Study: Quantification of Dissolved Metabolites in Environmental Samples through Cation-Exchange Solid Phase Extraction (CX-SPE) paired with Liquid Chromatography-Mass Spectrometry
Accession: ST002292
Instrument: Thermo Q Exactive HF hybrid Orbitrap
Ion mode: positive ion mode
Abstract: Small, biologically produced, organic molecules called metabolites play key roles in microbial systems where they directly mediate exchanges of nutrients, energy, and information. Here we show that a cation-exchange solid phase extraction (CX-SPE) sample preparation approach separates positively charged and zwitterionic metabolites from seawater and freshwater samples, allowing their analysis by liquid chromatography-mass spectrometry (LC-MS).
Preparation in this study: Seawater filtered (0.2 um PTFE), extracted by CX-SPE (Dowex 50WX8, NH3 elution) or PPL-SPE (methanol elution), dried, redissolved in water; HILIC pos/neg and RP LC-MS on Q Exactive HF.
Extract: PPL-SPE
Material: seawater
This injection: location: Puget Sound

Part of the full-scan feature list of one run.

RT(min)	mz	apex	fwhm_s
0.04	158.027	1.4e7	7
0.04	91.055	1.3e6	4
0.04	95.050	9.2e5	7
0.04	160.023	6.0e5	7
0.07	210.058	8.0e5	4
0.07	109.076	6.4e5	5
0.07	170.027	3.2e5	7
0.07	230.085	2.6e5	4
0.09	85.040	2.2e7	3
0.09	123.079	1.0e7	5
0.09	124.087	9.9e6	3
0.09	60.045	5.1e6	3
0.09	141.000	3.9e6	7
0.09	98.072	3.9e6	3
0.09	81.045	3.8e6	4
0.09	99.056	3.0e6	3
0.09	77.039	2.0e6	7
0.09	125.082	1.5e6	3
0.09	112.051	1.5e6	3
0.09	112.063	1.2e6	3
0.09	167.093	8.8e5	3
0.09	159.030	8.5e5	7
0.09	96.056	8.0e5	3
0.09	110.072	5.7e5	4
0.09	111.079	5.7e5	5
0.09	100.040	5.2e5	4
0.09	105.045	5.0e5	7
0.09	76.040	5.0e5	3
0.09	113.071	4.6e5	6
0.09	72.045	4.5e5	5
0.09	140.082	4.1e5	3
0.09	111.056	3.9e5	6
0.09	111.067	3.0e5	4
0.09	153.077	2.3e5	4
0.09	100.087	2.1e5	4
0.09	93.045	2.1e5	4
0.11	84.056	4.1e7	3
0.11	126.066	5.3e6	3
0.11	137.082	2.7e6	3
0.11	120.056	2.4e6	4
0.11	68.050	1.8e6	3
0.11	107.061	1.8e6	4
0.11	231.116	1.7e6	4
0.11	67.030	1.0e6	4
0.11	149.082	7.3e5	3
0.11	69.045	4.8e5	3
0.11	138.066	4.1e5	6
0.12	74.097	4.2e7	3
0.12	90.092	5.0e6	6
0.12	88.076	2.6e6	9
0.12	72.081	2.3e6	14
0.12	87.092	2.0e6	3
0.12	99.092	1.9e6	5
0.12	125.107	1.7e6	5
0.12	102.128	1.3e6	5
0.12	324.077	1.1e6	6
0.12	101.071	1.0e6	23
0.12	100.112	9.0e5	15
0.12	113.108	8.4e5	6
0.12	117.114	6.9e5	6
0.12	115.123	6.5e5	5
0.12	134.118	6.3e5	7
0.12	85.077	5.8e5	6
0.12	397.166	4.3e5	5
0.12	114.092	4.3e5	12
0.12	383.399	3.5e5	5
0.12	259.148	3.0e5	5
0.12	167.154	3.0e5	5
0.12	369.135	2.8e5	5
0.12	212.212	2.8e5	5
0.12	153.090	2.6e5	7
0.12	98.097	2.5e5	8
0.12	101.108	2.4e5	5
0.12	141.139	2.4e5	5
0.12	67.042	2.2e5	5
0.12	112.076	2.1e5	6
0.12	96.081	2.1e5	6
0.14	338.342	1.0e6	14
0.14	382.130	9.3e5	9
0.14	87.056	7.4e5	93
0.14	428.275	5.5e5	13
0.14	73.040	4.2e5	11
0.14	61.040	3.8e5	10
0.14	223.096	3.3e5	17
0.14	269.035	2.4e5	23
0.14	257.153	2.3e5	11
0.16	149.023	1.3e6	20
0.16	177.055	3.9e5	17
0.16	60.058	2.9e5	77
0.19	309.041	4.6e6	62
0.19	296.045	2.0e6	23
0.19	270.148	1.2e6	65
0.19	354.099	7.3e5	40
0.19	341.103	2.3e5	18
0.19	441.271	2.3e5	57
0.30	128.954	2.4e5	76
0.35	92.037	2.7e6	760
0.35	340.083	2.8e5	78
0.37	367.094	1.0e7	80
0.38	272.970	2.3e5	86
0.43	91.030	3.3e5	493
0.51	75.056	3.8e5	205
0.56	102.092	4.0e5	25
0.81	81.045	2.3e5	37
1.04	102.092	3.2e5	39
1.10	445.165	3.6e5	75
1.12	265.003	2.5e5	84
1.51	268.170	4.4e5	12
1.51	85.077	2.6e5	4
1.59	185.154	4.9e5	9
1.59	195.138	3.1e5	11
1.59	320.170	2.4e5	8
1.61	171.138	3.0e5	8
1.63	181.122	4.0e5	10
1.63	227.128	2.5e5	13
1.63	230.175	2.2e5	9
1.64	167.107	9.1e5	9
1.64	202.144	6.9e5	9
1.64	185.117	6.1e5	9
1.64	309.227	4.7e5	10
1.64	245.186	4.0e5	8
1.64	109.065	3.2e5	16
1.64	149.096	3.1e5	10
1.64	121.101	2.9e5	15
1.66	211.133	8.7e5	9
1.66	230.139	3.0e5	9
1.66	216.159	3.0e5	9
1.66	95.050	2.5e5	10
1.66	213.112	2.1e5	10
1.67	188.128	1.2e6	7
1.67	153.091	1.2e6	8
1.67	171.102	9.6e5	7
1.67	246.170	4.6e5	11
1.67	229.143	4.3e5	10
1.67	274.165	3.9e5	14
1.67	169.122	2.6e5	11
1.67	123.117	2.4e5	11
1.69	274.201	6.4e5	10
1.69	113.060	5.4e5	10
1.69	193.122	4.1e5	11
1.69	107.086	3.8e5	11
1.69	217.107	3.6e5	9
1.69	287.196	3.5e5	9
1.69	135.080	3.5e5	8
1.69	288.181	3.4e5	21
1.69	111.081	3.3e5	14
1.69	302.196	3.1e5	14
1.69	315.191	3.0e5	12
1.69	216.123	2.9e5	7
1.69	105.070	2.8e5	15
1.69	93.070	2.8e5	10
1.69	239.128	2.4e5	16
1.69	187.133	2.1e5	10
1.69	290.196	2.1e5	10
1.71	163.133	2.7e6	8
1.71	251.185	1.2e6	8
1.71	157.086	7.2e5	8
1.71	174.112	6.4e5	7
1.71	139.075	4.5e5	8
1.71	260.149	4.2e5	11
1.71	97.065	3.9e5	11
1.71	180.159	3.6e5	8
1.71	133.101	2.9e5	11
1.71	232.154	2.3e5	13
1.71	150.128	2.1e5	10
1.72	107.071	4.4e5	8
1.72	169.086	3.2e5	17
1.72	89.060	2.1e5	8
1.74	151.112	2.9e5	11
1.74	202.107	2.2e5	8
1.77	290.160	1.6e6	9
1.77	318.191	1.1e6	9
1.77	136.112	6.7e5	9
1.77	331.186	6.5e5	9
1.77	197.117	4.0e5	15
1.77	260.186	3.2e5	14
1.77	164.107	3.1e5	9
1.77	87.045	3.0e5	8
1.77	179.107	2.9e5	16
1.77	276.144	2.9e5	16
1.77	215.128	2.4e5	13
1.78	194.154	7.3e5	12
1.78	196.170	7.1e5	11
1.78	476.307	6.1e5	12
1.78	304.175	5.4e5	14
1.78	345.202	4.1e5	9
1.78	109.101	3.8e5	17
1.78	332.207	3.7e5	12
1.78	231.170	3.6e5	8
1.78	520.333	3.5e5	14
1.78	348.202	2.1e5	12
1.78	225.148	2.1e5	24
1.80	198.128	1.0e7	13
1.80	91.055	2.1e6	16
1.80	262.165	3.3e5	13
1.80	150.091	3.3e5	8
1.80	234.134	2.9e5	12
1.80	181.101	2.9e5	12
1.83	122.097	1.2e6	8
1.83	432.280	9.7e5	11
